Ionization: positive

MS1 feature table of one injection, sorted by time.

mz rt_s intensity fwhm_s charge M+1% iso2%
184.989 563 2.3e1 3 - - -
158.009 563 1.6e1 4 - - -
111.983 564 2.0e1 6 - - -
100.011 564 1.1e1 7 - - -
110.020 564 3.2e1 43 - - -
102.095 565 1.3e1 5 - - -
114.974 565 1.2e1 4 - - -
128.955 566 4.2e1 5 - - -
169.978 567 1.4e1 6 - - -
113.016 567 1.4e1 7 - - -
303.888 567 1.3e1 6 - - -
186.962 568 4.2e1 4 - - -
241.892 570 2.4e1 7 - - -
185.989 570 2.0e1 4 - - -
275.204 570 1.2e1 5 - - -
184.988 570 1.4e1 6 - - -
158.003 571 1.9e1 4 - - -
140.999 571 1.5e1 4 - - -
143.961 571 2.1e1 9 - - -
117.964 571 1.3e1 7 - - -
169.982 572 1.4e1 7 - - -
155.003 573 3.0e1 3 - - -
159.970 574 1.9e1 16 - - -
102.095 574 1.2e1 7 - - -
139.992 574 1.9e1 5 - - -
387.180 574 1.2e1 3 - - -
241.888 575 2.3e1 4 - - -
128.955 576 4.8e1 23 - - -
169.976 576 1.8e1 5 - - -
185.985 576 1.4e1 6 - - -
111.523 577 1.8e1 42 - - -
100.012 577 1.4e1 3 - - -
159.973 580 1.4e1 4 - - -
114.975 580 1.2e1 11 - - -
275.215 581 1.5e1 4 - - -
158.004 581 1.4e1 4 - - -
140.966 581 1.1e1 5 - - -
169.983 582 1.4e1 5 - - -
186.964 582 4.5e1 10 - - -
201.012 583 2.8e1 3 - - -
154.996 583 3.3e1 7 - - -
111.520 584 2.0e1 6 - - -
185.988 584 1.6e1 3 - - -
112.523 584 1.3e1 8 - - -
121.123 584 1.2e1 4 - - -
130.971 585 3.7e1 17 - - -
184.989 585 2.1e1 6 - - -
115.969 586 2.6e1 18 - - -
102.093 586 1.5e1 15 - - -
293.214 587 1.6e1 3 - - -
114.077 587 1.1e1 7 - - -
241.892 588 2.2e1 5 - - -
303.898 590 1.2e1 4 - - -
184.987 590 2.1e1 5 - - -
943.717 590 1.3e1 6 - - -
185.989 591 1.8e1 7 - - -
943.914 591 1.1e1 4 1 45 -
186.961 592 3.9e1 2 - - -
139.993 592 2.4e1 4 - - -
142.970 593 1.5e1 4 - - -
113.016 594 1.3e1 6 - - -
158.004 595 1.7e1 4 - - -
169.987 595 1.3e1 5 - - -
111.523 596 2.4e1 15 - - -
184.011 596 1.2e1 5 - - -
186.961 596 3.8e1 3 - - -
241.895 597 2.5e1 7 - - -
130.968 598 2.9e1 4 - - -
112.962 599 1.4e1 9 - - -
201.013 599 3.0e1 10 - - -
111.987 599 2.2e1 5 - - -
101.073 599 1.1e1 5 - - -
139.995 600 2.7e1 9 - - -
415.218 601 3.9e1 4 - - -
143.960 601 2.3e1 8 - - -
112.522 601 1.4e1 13 - - -
111.982 602 2.2e1 6 - - -
112.518 602 1.5e1 7 - - -
110.020 602 4.9e1 91 - - -
243.890 603 1.1e1 3 - - -
415.226 603 4.2e1 6 - - -
102.093 605 1.7e1 16 - - -
112.958 605 1.3e1 5 - - -
128.955 606 4.4e1 32 - - -
201.015 607 2.1e1 11 - - -
182.985 607 2.3e1 4 - - -
117.963 607 1.2e1 5 - - -
113.018 608 1.9e1 10 - - -
143.964 608 2.4e1 4 - - -
184.986 608 2.3e1 3 - - -
241.894 608 2.1e1 4 - - -
415.211 609 2.9e1 4 - - -
139.991 609 2.9e1 19 - - -
113.014 609 1.5e1 7 - - -
111.120 610 2.3e1 6 - - -
155.003 611 3.4e1 3 - - -
158.003 611 2.2e1 6 - - -
130.971 612 3.6e1 18 - - -
115.967 612 2.9e1 22 - - -
201.012 612 2.7e1 4 - - -
145.960 612 1.6e1 7 - - -
241.889 612 2.3e1 11 - - -
360.322 613 4.5e1 4 - - -
143.966 613 2.7e1 6 - - -
142.963 613 1.3e1 4 - - -
297.252 613 2.2e1 7 - - -
135.117 614 2.5e1 5 - - -
569.243 614 3.5e1 8 - - -
169.986 615 1.2e1 5 - - -
1043.541 615 2.0e1 6 - - -
111.121 615 1.8e1 5 - - -
366.653 616 3.3e1 5 - - -
336.270 616 2.3e1 4 - - -
1045.019 616 1.7e1 5 - - -
229.149 616 1.6e1 5 - - -
715.309 616 1.3e1 5 - - -
114.077 616 1.2e1 3 - - -
732.303 617 5.8e1 12 1 65 -
701.358 617 4.5e1 11 - - -
706.837 617 4.2e1 12 - - -
243.218 618 2.9e1 4 - - -
286.120 618 1.6e1 9 - - -
1044.005 618 1.5e1 5 - - -
358.158 619 1.7e1 9 - - -
1370.795 619 1.4e1 4 - - -
1371.777 619 1.1e1 5 - - -
700.359 619 6.3e1 5 - - -
515.327 619 5.8e1 12 - - -
696.401 619 4.2e1 8 - - -
1033.567 619 1.6e1 8 - - -
341.271 619 1.4e1 6 - - -
499.335 620 1.7e1 5 - - -
112.962 620 1.3e1 3 - - -
390.328 620 5.8e1 12 - - -
143.961 620 2.1e1 4 - - -
381.269 620 2.1e1 4 - - -
309.211 620 1.4e1 3 - - -
678.391 621 3.4e1 6 - - -
733.292 621 2.8e1 5 - - -
615.306 621 2.1e1 5 1 29 -
1032.545 621 2.1e1 7 - - -
360.319 622 2.3e1 3 - - -
677.388 622 5.8e1 7 - - -
404.342 622 4.9e1 4 1 27 -
569.252 622 3.2e1 4 - - -
155.003 622 2.8e1 4 - - -
111.982 622 1.8e1 8 - - -
368.650 623 3.0e1 5 - - -
102.095 623 1.8e1 5 - - -
367.655 623 5.1e1 3 - - -
358.167 623 1.6e1 4 - - -
453.252 623 1.4e1 5 - - -
1153.682 623 1.2e1 5 - - -
677.374 624 5.9e1 4 - - -
704.834 624 3.8e1 4 - - -
733.314 624 2.9e1 3 - - -
140.997 624 1.7e1 6 - - -
571.243 624 3.5e1 5 - - -
366.654 624 3.0e1 4 - - -
568.253 624 2.1e1 3 - - -
1152.651 624 2.1e1 6 1 62 -
651.271 624 1.9e1 5 2 47 -
707.353 624 1.4e1 3 - - -
277.630 624 1.2e1 6 - - -
159.974 624 1.1e1 3 - - -
155.006 625 2.8e1 5 - - -
624.812 625 1.4e1 4 - - -
201.015 625 2.2e1 9 - - -
240.105 626 2.0e1 7 - - -
181.127 626 1.7e1 7 - - -
143.963 626 2.1e1 4 - - -
113.020 626 1.7e1 3 - - -
469.139 626 1.1e1 7 - - -
452.250 627 3.1e1 11 - - -
182.984 627 2.2e1 6 - - -
540.316 627 1.6e1 3 - - -
492.281 628 5.6e1 6 - - -
186.965 628 3.3e1 5 - - -
139.990 628 2.9e1 8 - - -
111.985 628 1.9e1 16 - - -
130.968 628 3.6e1 5 - - -
201.008 628 2.1e1 7 - - -
184.989 629 2.2e1 7 - - -
336.279 629 1.8e1 4 - - -
112.521 629 1.5e1 9 - - -
540.306 630 1.6e1 4 - - -
113.017 630 1.5e1 7 - - -
516.328 630 2.2e1 10 - - -
660.378 631 1.3e1 5 - - -
367.657 631 3.6e1 6 - - -
705.337 631 3.5e1 3 - - -
704.334 631 3.1e1 4 - - -
155.003 631 2.7e1 7 - - -
241.891 631 2.3e1 4 - - -
368.651 631 2.0e1 6 - - -
366.651 631 1.5e1 2 - - -
285.128 631 1.3e1 4 - - -
261.226 632 6.3e1 4 - - -
293.218 632 2.1e1 5 - - -
697.416 632 1.2e1 5 - - -
358.160 632 1.1e1 3 - - -
213.159 632 1.1e1 5 - - -
368.154 632 4.4e1 5 - - -
705.849 632 2.7e1 6 2 78 -
286.124 632 2.3e1 6 - - -
140.999 632 2.1e1 4 - - -
309.226 632 1.8e1 3 - - -
243.218 632 1.6e1 5 - - -
735.289 633 1.1e1 5 - - -
734.325 633 1.1e1 5 - - -
415.220 633 1.1e1 5 - - -
704.849 633 2.8e1 6 - - -
130.972 633 2.8e1 12 - - -
733.296 633 2.8e1 11 - - -
102.092 633 1.5e1 9 - - -
158.964 634 6.1e1 8 - - -
497.310 634 4.7e1 8 - - -
659.370 634 3.3e1 8 - - -
336.263 634 3.0e1 5 1 30 -
452.242 634 2.4e1 4 - - -
186.965 635 3.5e1 7 - - -
155.007 635 2.9e1 2 - - -
111.522 635 2.3e1 19 - - -
100.012 635 1.5e1 12 - - -
158.006 635 1.4e1 3 - - -
325.111 635 1.1e1 2 - - -
700.376 636 5.5e1 8 - - -
696.407 636 2.5e1 4 - - -
201.010 636 2.5e1 5 - - -
182.985 636 2.4e1 5 - - -
243.216 636 2.1e1 6 - - -
112.517 636 1.4e1 4 - - -
578.274 637 1.2e1 6 - - -
705.338 637 3.7e1 6 - - -
241.886 638 2.8e1 4 - - -
577.284 638 3.0e1 8 - - -
677.396 638 2.4e1 4 1 42 -
595.292 639 5.9e1 13 1 33 -
128.954 639 3.6e1 4 - - -
286.127 639 1.8e1 9 - - -
648.213 639 1.7e1 8 - - -
571.253 639 1.5e1 3 - - -
367.653 640 2.7e1 6 - - -
143.963 640 2.5e1 5 - - -
113.017 640 1.6e1 4 - - -
368.644 640 1.4e1 5 - - -
733.310 640 2.6e1 4 - - -
734.304 640 1.4e1 4 - - -
158.968 641 6.2e1 4 - - -
130.971 641 3.2e1 5 - - -
186.963 642 3.6e1 4 - - -
182.981 642 3.0e1 11 - - -
336.270 642 2.4e1 4 - - -
275.202 642 2.1e1 7 - - -
412.226 642 1.3e1 4 - - -
115.967 642 2.6e1 18 - - -
452.263 642 1.7e1 4 - - -
326.118 642 1.2e1 3 - - -
595.297 643 5.1e1 4 - - -
111.522 643 2.9e1 21 - - -
492.275 643 3.0e1 6 - - -
143.967 645 2.3e1 2 - - -
113.021 645 1.2e1 4 - - -
241.885 645 2.2e1 3 - - -
478.282 645 1.2e1 5 - - -
128.955 646 3.2e1 19 - - -
169.982 647 1.2e1 7 - - -
186.966 647 4.6e1 4 - - -
113.018 648 1.5e1 4 - - -
241.891 648 2.5e1 11 - - -
158.004 648 1.4e1 8 - - -
130.012 648 1.1e1 4 - - -
130.971 649 3.1e1 12 - - -
140.998 649 1.7e1 4 - - -
142.966 649 1.2e1 4 - - -
111.988 650 1.8e1 5 - - -
143.962 650 2.8e1 7 - - -
112.520 651 1.7e1 8 - - -
258.891 651 1.3e1 5 - - -
186.968 652 4.5e1 3 - - -
351.150 654 3.0e1 8 - - -
201.012 654 2.4e1 13 - - -
100.015 654 1.4e1 11 - - -
182.987 655 2.9e1 5 - - -
348.143 655 2.8e1 5 - - -
111.980 655 1.5e1 5 - - -
518.339 655 2.0e1 4 - - -
333.139 655 1.8e1 4 - - -
140.997 655 1.8e1 3 - - -
494.324 656 1.3e1 5 - - -
113.966 656 6.0e1 31 - - -
139.993 656 3.2e1 4 - - -
1016.563 656 2.4e1 3 - - -
113.016 657 1.8e1 6 - - -
143.964 658 2.8e1 7 - - -
102.091 658 1.4e1 6 - - -
330.131 658 1.4e1 4 - - -
111.983 659 1.6e1 4 - - -
165.991 659 1.3e1 8 - - -
331.147 659 2.2e1 3 - - -
577.280 659 2.1e1 3 - - -
1016.549 661 2.0e1 8 - - -
732.294 661 1.1e1 4 - - -
182.984 662 3.1e1 6 - - -
355.285 662 1.2e1 5 - - -
140.993 663 2.2e1 7 - - -
185.991 663 1.4e1 17 - - -
115.964 664 2.1e1 7 - - -
140.998 664 1.4e1 7 - - -
169.989 664 1.1e1 2 - - -
139.992 665 3.3e1 25 - - -
143.968 666 2.7e1 8 - - -
111.520 666 2.7e1 5 - - -
112.519 666 2.2e1 5 - - -
280.090 666 1.5e1 5 - - -
300.979 667 2.9e1 7 - - -
560.176 667 2.8e1 4 - - -
1063.424 667 1.8e1 4 - - -
201.016 667 1.8e1 5 - - -
528.242 667 1.7e1 4 - - -
241.889 667 2.3e1 8 - - -
182.990 667 2.2e1 3 - - -
100.012 667 1.3e1 12 - - -
307.196 668 2.0e1 4 - - -
241.193 668 1.1e1 6 - - -
281.090 668 2.4e1 4 - - -
1065.426 668 2.3e1 4 - - -
184.994 668 2.3e1 4 - - -
489.169 668 1.6e1 7 - - -
564.185 668 1.4e1 4 - - -
392.191 668 1.4e1 4 - - -
983.542 669 5.4e1 5 - - -
186.961 669 2.8e1 3 - - -
138.982 669 1.5e1 2 - - -
145.944 669 1.1e1 4 - - -
110.020 669 3.4e1 6 - - -
370.156 669 1.1e1 4 - - -
113.016 670 1.4e1 6 - - -
140.998 671 1.4e1 5 - - -
241.892 671 1.9e1 7 - - -
300.985 672 2.2e1 7 - - -
481.322 672 1.7e1 4 - - -
413.215 672 1.7e1 4 - - -
494.335 672 1.6e1 3 - - -
154.975 672 1.3e1 3 - - -
1080.487 672 1.1e1 4 - - -
1025.601 672 3.8e1 7 - - -
155.003 672 2.9e1 3 - - -
128.959 672 2.2e1 3 - - -
470.148 672 1.6e1 5 - - -
542.322 673 4.2e1 11 - - -
110.020 673 3.5e1 4 - - -
548.301 673 2.5e1 4 2 48 -
143.958 673 1.8e1 4 - - -
561.181 673 5.9e1 9 - - -
563.183 673 2.8e1 7 - - -
619.255 674 4.9e1 5 - - -
278.629 674 1.9e1 6 - - -
1040.679 674 1.6e1 4 - - -
201.014 674 1.6e1 6 - - -
1062.438 674 1.3e1 4 - - -
502.338 674 1.8e1 11 - - -
112.520 674 1.7e1 7 - - -
622.266 674 1.5e1 7 - - -
488.259 675 4.1e1 4 - - -
128.955 675 3.0e1 8 - - -
412.217 675 3.7e1 2 - - -
547.299 675 2.8e1 6 - - -
287.631 676 3.7e1 6 - - -
281.095 676 1.9e1 4 - - -
525.765 676 1.5e1 3 - - -
528.252 676 1.1e1 5 - - -
110.018 676 3.2e1 3 - - -
111.982 676 1.6e1 7 - - -
532.358 677 6.3e1 4 - - -
287.638 677 3.5e1 9 2 31 -
1051.628 677 2.6e1 6 - - -
571.238 677 1.9e1 4 - - -
577.225 677 1.6e1 4 - - -
494.333 677 1.6e1 4 - - -
601.264 677 2.6e1 5 - - -
184.990 677 2.2e1 5 - - -
279.221 677 1.5e1 5 - - -
597.338 677 1.3e1 4 - - -
637.205 678 5.3e1 11 - - -
617.242 678 2.1e1 10 - - -
638.219 678 1.7e1 6 - - -
603.266 678 1.5e1 2 - - -
335.264 678 5.8e1 10 - - -
581.286 678 5.5e1 5 - - -
112.515 678 1.3e1 3 - - -
453.246 679 2.1e1 4 - - -
1100.550 679 1.3e1 3 - - -
532.352 679 6.1e1 10 - - -
569.240 679 2.8e1 11 - - -
243.215 679 2.0e1 9 - - -
621.251 679 1.4e1 5 - - -
1146.544 679 1.1e1 6 - - -
619.262 680 3.4e1 4 - - -
546.793 680 3.2e1 11 - - -
